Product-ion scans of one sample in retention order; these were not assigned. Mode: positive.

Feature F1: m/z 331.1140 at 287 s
91.054 : 2
93.069 : 4
95.088 : 3
105.034 : 2
107.086 : 4
109.101 : 2
121.101 : 3
137.094 : 4
147.110 : 2
149.058 : 5
249.183 : 3
261.106 : 2
275.202 : 4
331.113 : 100

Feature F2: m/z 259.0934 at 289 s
81.069 : 4
95.086 : 11
105.034 : 16
109.100 : 7
153.053 : 5
159.117 : 5
179.003 : 5
257.206 : 5
259.092 : 100

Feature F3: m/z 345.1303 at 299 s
105.034 : 43
106.038 : 6
129.073 : 6
135.043 : 39
149.060 : 31
150.062 : 6
161.097 : 4
163.074 : 14
173.133 : 5
179.071 : 53
180.074 : 9
197.013 : 5
223.151 : 4
345.130 : 100

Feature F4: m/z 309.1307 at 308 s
84.961 : 6
105.068 : 8
107.085 : 7
109.101 : 4
119.086 : 4
125.095 : 5
183.068 : 14
195.188 : 4
201.081 : 24
219.090 : 19
237.101 : 10
275.204 : 4
307.187 : 5
309.130 : 100

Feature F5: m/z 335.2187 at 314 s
105.035 : 2
110.060 : 2
149.057 : 3
150.063 : 2
151.064 : 3
160.989 : 3
168.137 : 3
197.015 : 3
317.209 : 10
318.210 : 2
333.164 : 3
333.203 : 5
333.263 : 3
335.218 : 100

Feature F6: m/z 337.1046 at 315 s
107.086 : 5
123.079 : 5
149.062 : 6
160.990 : 8
166.125 : 14
224.202 : 8
317.207 : 16
318.214 : 5
319.276 : 5
335.184 : 85
335.217 : 100
335.271 : 7
337.104 : 30

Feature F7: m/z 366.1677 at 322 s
149.059 : 3
152.957 : 3
155.108 : 3
163.037 : 2
179.000 : 3
240.233 : 8
364.222 : 3
366.169 : 100

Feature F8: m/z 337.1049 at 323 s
269.134 : 10
272.200 : 3
317.209 : 6
335.219 : 100
337.104 : 12

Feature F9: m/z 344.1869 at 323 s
105.034 : 36
133.101 : 10
144.957 : 7
160.952 : 6
162.020 : 100
163.075 : 20
187.941 : 9
189.050 : 6
199.003 : 10
209.060 : 14
217.013 : 8
235.025 : 7
240.233 : 27
241.231 : 9

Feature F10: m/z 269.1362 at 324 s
108.960 : 11
110.974 : 22
113.028 : 9
126.972 : 10
128.986 : 14
131.037 : 14
144.983 : 8
146.999 : 12
172.974 : 13
183.034 : 23
201.044 : 23
219.054 : 23
267.155 : 12
269.136 : 100

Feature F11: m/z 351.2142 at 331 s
95.085 : 5
123.079 : 6
124.075 : 6
147.117 : 7
166.123 : 14
211.066 : 5
291.195 : 25
292.201 : 9
293.196 : 6
303.146 : 5
335.194 : 5
349.203 : 11
349.236 : 15
351.215 : 100

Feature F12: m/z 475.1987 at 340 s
105.034 : 41
149.023 : 24
149.061 : 50
161.037 : 76
163.076 : 100
223.096 : 30
257.098 : 31
295.140 : 22
299.101 : 22
355.167 : 95
356.173 : 17
361.124 : 38
415.187 : 86
416.189 : 25

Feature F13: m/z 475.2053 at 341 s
105.035 : 6
161.036 : 8
163.076 : 16
206.046 : 49
207.048 : 5
257.100 : 6
268.264 : 100
269.269 : 20
335.304 : 17
355.168 : 17
361.127 : 6
415.186 : 18
473.301 : 28
475.206 : 17

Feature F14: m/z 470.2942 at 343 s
149.060 : 3
163.075 : 6
206.046 : 37
259.132 : 9
261.108 : 11
268.264 : 100
269.267 : 15
303.163 : 8
335.304 : 9

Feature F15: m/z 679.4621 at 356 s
335.219 : 3
337.106 : 2
357.282 : 2
363.124 : 1
365.137 : 6
366.144 : 1
381.129 : 2
415.283 : 38
416.285 : 7
433.294 : 2
434.300 : 1
677.396 : 3
677.442 : 5
679.461 : 100

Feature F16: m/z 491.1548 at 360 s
105.034 : 55
149.060 : 85
150.064 : 9
160.992 : 13
179.003 : 11
197.013 : 9
249.045 : 9
267.056 : 10
334.097 : 100
335.100 : 11
371.082 : 23
389.092 : 7
475.108 : 55
476.111 : 16

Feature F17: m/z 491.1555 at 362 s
105.034 : 61
149.060 : 100
150.064 : 9
160.992 : 19
179.002 : 13
249.046 : 10
267.055 : 10
334.097 : 97
335.099 : 9
355.217 : 9
371.082 : 21
373.228 : 9
475.107 : 49
476.110 : 14

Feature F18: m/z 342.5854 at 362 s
105.034 : 100
106.038 : 6
123.008 : 8
149.061 : 78
150.064 : 7
160.991 : 5
163.078 : 18
197.015 : 11
220.991 : 10
239.002 : 5
265.015 : 12
283.028 : 8
337.207 : 9
340.257 : 14

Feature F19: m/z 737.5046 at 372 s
157.101 : 1
337.109 : 1
374.199 : 1
433.212 : 1
493.236 : 1
494.236 : 1
614.287 : 1
674.302 : 3
675.302 : 1
733.312 : 1
734.325 : 5
734.487 : 1
735.328 : 2
737.505 : 100

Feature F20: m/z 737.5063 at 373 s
157.101 : 1
184.071 : 1
337.103 : 1
554.262 : 1
614.278 : 1
674.304 : 3
675.319 : 1
734.323 : 5
735.325 : 3
735.468 : 1
737.505 : 100

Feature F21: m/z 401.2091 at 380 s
149.061 : 14
160.993 : 8
163.074 : 6
197.010 : 6
215.027 : 7
217.076 : 5
271.069 : 9
289.086 : 8
345.146 : 53
346.151 : 8
399.074 : 8
399.256 : 12
399.303 : 8
401.209 : 100

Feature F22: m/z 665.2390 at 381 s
335.126 : 4
337.107 : 91
338.110 : 20
351.122 : 100
352.127 : 25
663.432 : 35

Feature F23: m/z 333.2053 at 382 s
105.034 : 32
149.060 : 100
150.064 : 30
249.047 : 19
331.189 : 63
333.209 : 81

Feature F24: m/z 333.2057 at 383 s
105.036 : 52
149.060 : 66
331.188 : 16
331.217 : 17
333.203 : 100

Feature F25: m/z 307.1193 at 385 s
91.055 : 6
105.035 : 100
105.071 : 5
106.035 : 6
149.062 : 18
150.064 : 5
163.076 : 65
165.093 : 72
174.946 : 7
177.124 : 5
179.108 : 8
193.124 : 12
305.304 : 7

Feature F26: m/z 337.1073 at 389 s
160.130 : 4
335.133 : 4
335.219 : 8
335.310 : 5
337.108 : 100

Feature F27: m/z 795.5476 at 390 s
265.098 : 1
377.227 : 1
408.188 : 1
792.465 : 1
792.976 : 1
793.477 : 1
795.550 : 100

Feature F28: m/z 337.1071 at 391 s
221.157 : 3
317.184 : 5
335.193 : 9
337.107 : 100

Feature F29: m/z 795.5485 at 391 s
792.470 : 1
792.974 : 1
793.474 : 1
795.549 : 100

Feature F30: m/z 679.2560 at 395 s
337.107 : 100
338.110 : 22
339.114 : 3
365.139 : 63
366.143 : 14

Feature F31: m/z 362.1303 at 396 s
105.033 : 100
160.994 : 30
163.077 : 79
164.083 : 19
179.003 : 17

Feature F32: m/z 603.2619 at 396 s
163.078 : 9
191.107 : 7
261.113 : 100
262.114 : 24
337.107 : 35
365.139 : 98
366.143 : 21
367.142 : 6
427.355 : 9
545.354 : 7
579.998 : 6
601.394 : 15

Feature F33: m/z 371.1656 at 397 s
81.072 : 5
91.055 : 6
92.058 : 6
97.103 : 6
105.034 : 5
163.076 : 6
297.996 : 4
371.166 : 100

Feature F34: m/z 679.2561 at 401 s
163.077 : 4
319.197 : 9
335.222 : 8
337.107 : 42
337.208 : 17
338.112 : 9
338.211 : 4
339.159 : 6
355.219 : 4
365.139 : 100
366.143 : 20
676.405 : 9
676.911 : 8
677.404 : 3

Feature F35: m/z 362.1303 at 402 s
105.035 : 100
106.038 : 9
160.993 : 21
163.077 : 53
164.081 : 5
179.003 : 21
197.014 : 15
215.024 : 7
243.101 : 8

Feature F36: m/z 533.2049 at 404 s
105.035 : 90
160.993 : 12
163.077 : 100
164.080 : 12
179.003 : 11
197.015 : 8
301.111 : 22
362.130 : 42
381.105 : 34
382.108 : 9
399.115 : 34
503.142 : 81
504.145 : 25
521.152 : 13

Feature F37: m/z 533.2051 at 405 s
105.035 : 82
106.038 : 7
149.061 : 21
160.993 : 9
163.077 : 100
164.080 : 10
179.003 : 8
301.112 : 19
362.130 : 43
381.104 : 30
399.115 : 33
503.142 : 79
504.145 : 25
521.152 : 10

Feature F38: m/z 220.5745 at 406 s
77.039 : 17
81.035 : 7
105.035 : 100
106.036 : 7
132.975 : 5
147.985 : 9
160.993 : 51
161.994 : 8
163.079 : 5
165.997 : 10
179.003 : 41
197.013 : 31
212.983 : 6
215.024 : 8

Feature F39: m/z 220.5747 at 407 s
77.040 : 16
95.051 : 6
105.034 : 100
106.037 : 14
110.954 : 4
132.977 : 6
147.985 : 7
160.993 : 44
165.994 : 12
179.003 : 59
180.005 : 13
184.003 : 5
197.013 : 41
215.025 : 10

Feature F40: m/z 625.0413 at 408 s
393.973 : 3
455.991 : 3
477.993 : 6
540.010 : 13
558.021 : 5
622.033 : 100
623.035 : 21
625.037 : 32

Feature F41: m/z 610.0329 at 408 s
89.061 : 2
121.066 : 1
133.087 : 3
144.078 : 1
166.091 : 1
177.113 : 2
247.208 : 1
291.235 : 1
365.138 : 1
407.206 : 1
451.233 : 1
608.020 : 8
608.354 : 8
610.026 : 100

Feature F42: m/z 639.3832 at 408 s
89.060 : 3
133.088 : 3
177.115 : 2
337.206 : 2
338.211 : 1
343.224 : 2
365.139 : 3
366.142 : 1
451.239 : 1
595.350 : 2
636.439 : 1
637.372 : 6
637.707 : 6
639.380 : 100

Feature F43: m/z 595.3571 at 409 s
89.060 : 3
121.066 : 2
124.081 : 1
133.087 : 3
144.078 : 1
165.093 : 1
177.114 : 2
247.208 : 1
407.207 : 1
451.233 : 1
495.264 : 1
593.347 : 9
593.681 : 7
595.352 : 100

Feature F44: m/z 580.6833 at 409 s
89.061 : 3
121.066 : 2
133.088 : 4
144.079 : 1
177.113 : 2
247.209 : 2
407.208 : 2
451.234 : 2
495.263 : 1
578.368 : 3
578.669 : 11
578.867 : 2
579.005 : 10
580.676 : 100

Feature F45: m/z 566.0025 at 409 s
89.061 : 4
121.066 : 3
133.087 : 4
177.113 : 3
233.072 : 1
247.208 : 2
407.208 : 3
451.234 : 2
495.260 : 2
563.408 : 1
563.498 : 2
563.995 : 14
564.329 : 12
566.000 : 100

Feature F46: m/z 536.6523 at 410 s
89.061 : 5
121.066 : 4
133.088 : 5
177.113 : 2
233.072 : 2
247.209 : 2
407.207 : 2
451.235 : 3
495.259 : 2
534.341 : 6
534.643 : 23
534.843 : 4
534.978 : 16
536.649 : 100

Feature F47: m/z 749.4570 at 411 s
89.061 : 1
102.069 : 1
121.066 : 1
124.082 : 1
133.088 : 3
165.093 : 1
177.114 : 1
247.208 : 2
291.235 : 1
746.446 : 1
746.948 : 1
747.452 : 1
749.455 : 100

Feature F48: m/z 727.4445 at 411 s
89.061 : 2
102.069 : 1
121.066 : 1
124.082 : 1
133.088 : 3
155.101 : 1
165.093 : 1
177.114 : 2
247.209 : 2
291.235 : 1
724.433 : 1
724.935 : 1
725.438 : 1
727.441 : 100

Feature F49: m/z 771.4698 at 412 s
89.061 : 1
121.066 : 1
124.082 : 1
133.088 : 2
177.114 : 1
247.208 : 1
291.237 : 1
768.457 : 1
768.964 : 1
769.469 : 1
771.468 : 100

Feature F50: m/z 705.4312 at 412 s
89.061 : 1
102.069 : 1
121.066 : 1
124.082 : 1
133.088 : 3
165.093 : 1
177.114 : 1
247.208 : 2
291.235 : 1
365.141 : 3
366.145 : 1
702.419 : 1
702.921 : 1
705.428 : 100

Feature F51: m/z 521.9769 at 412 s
89.061 : 4
121.066 : 5
133.088 : 5
233.073 : 4
271.153 : 2
287.148 : 3
407.207 : 3
451.237 : 3
495.263 : 2
519.382 : 11
519.969 : 28
520.304 : 24
520.382 : 2
521.975 : 100

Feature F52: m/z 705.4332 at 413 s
89.061 : 1
121.066 : 1
133.088 : 2
177.115 : 1
247.210 : 1
291.236 : 1
365.142 : 2
702.423 : 1
702.925 : 1
703.425 : 1
705.431 : 100

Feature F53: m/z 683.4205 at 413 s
89.062 : 1
102.070 : 1
121.066 : 1
133.088 : 2
177.115 : 1
247.209 : 1
291.236 : 1
640.364 : 1
680.410 : 2
680.911 : 1
681.413 : 1
683.418 : 100

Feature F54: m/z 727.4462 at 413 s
89.062 : 1
121.067 : 1
133.088 : 2
177.115 : 1
247.209 : 1
291.237 : 1
661.406 : 1
724.434 : 1
724.938 : 1
725.439 : 1
727.445 : 100

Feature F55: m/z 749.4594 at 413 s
89.061 : 1
133.088 : 2
165.093 : 1
177.115 : 1
247.209 : 1
291.238 : 1
683.418 : 2
683.919 : 1
705.429 : 1
705.935 : 1
746.451 : 1
746.954 : 1
747.446 : 1
749.458 : 100

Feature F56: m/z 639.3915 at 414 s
89.061 : 1
121.067 : 1
133.088 : 2
177.114 : 1
247.209 : 1
291.237 : 1
596.337 : 1
636.380 : 2
636.882 : 1
637.383 : 1
639.390 : 100

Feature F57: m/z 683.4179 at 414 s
89.061 : 1
121.066 : 1
133.088 : 2
177.115 : 1
247.209 : 1
291.236 : 1
365.143 : 1
366.144 : 1
680.406 : 2
680.908 : 1
681.411 : 1
683.417 : 100

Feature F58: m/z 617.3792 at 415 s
89.061 : 1
121.067 : 1
133.088 : 2
177.115 : 1
247.209 : 1
291.234 : 1
540.012 : 1
574.323 : 1
614.367 : 2
614.869 : 1
615.372 : 1
617.377 : 100

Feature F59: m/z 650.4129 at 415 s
89.061 : 14
133.088 : 27
144.079 : 14
247.209 : 16
337.109 : 24
407.209 : 22
451.234 : 20
495.262 : 14
617.375 : 100
617.878 : 68
618.380 : 25
625.358 : 23
625.862 : 13
647.382 : 16

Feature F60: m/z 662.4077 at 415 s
89.061 : 3
121.067 : 2
133.088 : 4
177.115 : 2
247.208 : 3
423.203 : 2
658.897 : 2
659.398 : 3
662.407 : 100

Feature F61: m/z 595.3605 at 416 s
89.061 : 1
121.066 : 1
133.087 : 1
177.114 : 1
247.208 : 1
552.304 : 1
592.350 : 2
592.854 : 2
593.355 : 1
595.359 : 100

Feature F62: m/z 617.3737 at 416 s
89.060 : 1
121.066 : 1
133.087 : 1
177.114 : 1
247.208 : 1
337.106 : 1
475.996 : 1
477.993 : 1
540.011 : 2
558.020 : 1
614.366 : 2
614.866 : 1
615.367 : 1
617.373 : 100

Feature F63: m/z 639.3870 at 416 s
89.061 : 1
121.066 : 1
133.086 : 2
177.113 : 1
247.208 : 1
365.139 : 1
636.378 : 2
636.883 : 2
637.377 : 1
639.386 : 100

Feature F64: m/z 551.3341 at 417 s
89.061 : 1
102.068 : 1
121.066 : 2
133.087 : 2
165.093 : 1
177.114 : 1
247.207 : 1
548.325 : 2
548.827 : 2
549.327 : 1
551.333 : 100

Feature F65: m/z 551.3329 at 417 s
89.061 : 1
121.065 : 1
133.087 : 1
247.207 : 1
271.153 : 1
548.323 : 3
548.824 : 2
549.325 : 1
551.332 : 100

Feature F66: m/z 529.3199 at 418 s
89.060 : 1
121.066 : 2
133.087 : 1
147.082 : 1
177.112 : 1
247.208 : 1
419.225 : 1
526.310 : 3
526.812 : 3
527.314 : 1
529.319 : 100

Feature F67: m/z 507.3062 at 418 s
89.060 : 1
121.066 : 3
133.087 : 1
165.092 : 1
247.207 : 1
287.149 : 1
324.329 : 1
379.164 : 1
397.175 : 1
433.196 : 1
504.296 : 3
504.799 : 3
505.299 : 2
507.305 : 100

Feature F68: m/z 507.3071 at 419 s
89.062 : 2
121.065 : 2
133.086 : 2
243.121 : 1
287.150 : 1
375.200 : 1
379.168 : 1
415.187 : 1
433.196 : 2
435.196 : 1
504.296 : 3
504.801 : 3
505.300 : 2
507.307 : 100

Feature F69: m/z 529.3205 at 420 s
89.060 : 2
121.066 : 3
133.088 : 2
147.080 : 1
165.091 : 1
233.079 : 1
247.208 : 1
277.095 : 1
526.309 : 3
526.647 : 3
526.817 : 3
526.978 : 2
527.322 : 2
529.320 : 100

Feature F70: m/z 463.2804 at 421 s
121.066 : 14
133.086 : 10
379.165 : 56
380.168 : 12
385.182 : 11
397.174 : 57
398.179 : 11
415.185 : 66
416.191 : 11
417.192 : 8
433.197 : 100
434.199 : 27
451.208 : 38
452.207 : 8

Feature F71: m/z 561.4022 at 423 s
133.087 : 1
561.402 : 100

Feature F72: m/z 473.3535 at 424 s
89.062 : 1
133.088 : 1
427.327 : 1
473.353 : 100

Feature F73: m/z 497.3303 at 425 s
73.030 : 1
89.063 : 2
133.089 : 2
379.170 : 1
397.182 : 1
415.190 : 2
433.203 : 2
494.320 : 3
494.824 : 2
495.272 : 1
495.329 : 1
495.829 : 1
497.330 : 100

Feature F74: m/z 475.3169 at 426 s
473.356 : 100
475.316 : 43

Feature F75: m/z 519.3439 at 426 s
516.337 : 3
517.382 : 97
519.343 : 100

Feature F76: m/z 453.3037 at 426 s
85.104 : 1
89.062 : 3
124.083 : 1
133.088 : 3
177.116 : 1
207.056 : 1
251.085 : 1
331.182 : 1
385.186 : 1
450.294 : 6
450.796 : 6
451.306 : 2
451.796 : 1
453.302 : 100

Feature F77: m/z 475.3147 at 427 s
472.306 : 6
472.807 : 4
473.354 : 100
475.314 : 99

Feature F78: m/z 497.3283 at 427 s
89.061 : 2
102.069 : 1
124.083 : 1
133.090 : 2
177.117 : 1
379.167 : 1
415.192 : 1
433.202 : 1
494.319 : 3
494.822 : 3
495.318 : 1
497.328 : 100

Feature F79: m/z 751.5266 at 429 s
749.510 : 1
751.527 : 100

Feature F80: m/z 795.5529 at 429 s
795.553 : 100

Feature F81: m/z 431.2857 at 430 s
85.100 : 2
89.060 : 5
121.102 : 1
133.087 : 5
189.049 : 1
233.070 : 2
277.102 : 2
406.260 : 1
406.768 : 2
428.277 : 10
428.775 : 14
429.281 : 5
429.325 : 41
431.284 : 100

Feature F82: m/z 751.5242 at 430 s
749.511 : 1
751.524 : 100

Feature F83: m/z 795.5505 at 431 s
795.551 : 100

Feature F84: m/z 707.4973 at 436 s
707.497 : 100

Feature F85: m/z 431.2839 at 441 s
133.087 : 3
428.275 : 7
428.777 : 7
429.322 : 100
431.282 : 34

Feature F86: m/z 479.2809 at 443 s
137.001 : 50
147.022 : 4
173.001 : 6
175.017 : 4
191.012 : 19
193.064 : 5
200.997 : 14
219.007 : 100
220.011 : 9
237.018 : 7
275.070 : 6
293.081 : 8
349.144 : 6
477.323 : 6

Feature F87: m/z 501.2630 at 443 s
215.046 : 22
343.131 : 4
345.148 : 5
371.126 : 13
389.135 : 4
399.193 : 9
401.211 : 7
427.188 : 10
445.199 : 27
446.204 : 4
497.825 : 3
498.327 : 6
499.369 : 6
501.263 : 100

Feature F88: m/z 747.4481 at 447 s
315.102 : 3
389.174 : 8
445.236 : 100
446.239 : 27
447.242 : 6

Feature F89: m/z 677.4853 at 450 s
184.075 : 1
337.106 : 1
365.140 : 3
366.144 : 1
619.442 : 1
675.472 : 1
677.485 : 100

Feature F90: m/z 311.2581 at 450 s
79.050 : 6
105.035 : 37
149.061 : 59
311.257 : 100

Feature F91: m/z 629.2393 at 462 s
163.079 : 2
189.019 : 2
243.098 : 3
261.111 : 32
262.117 : 4
337.106 : 2
409.128 : 24
410.135 : 6
449.157 : 2
507.201 : 13
508.210 : 3
626.343 : 3
627.432 : 4
629.239 : 100

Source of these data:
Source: Homo sapiens
Acquired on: maXis
Preparation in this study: Swabs extracted in 90% ethanol; samples injected in 50% MeOH with 1 uM sulfadimethoxine; C18 reversed-phase UHPLC on a Bruker maXis Impact, positive mode MS/MS.
Treatment: after probiotic supplement
Clinical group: pregnant
Method: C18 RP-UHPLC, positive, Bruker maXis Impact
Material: rectal swab
Title: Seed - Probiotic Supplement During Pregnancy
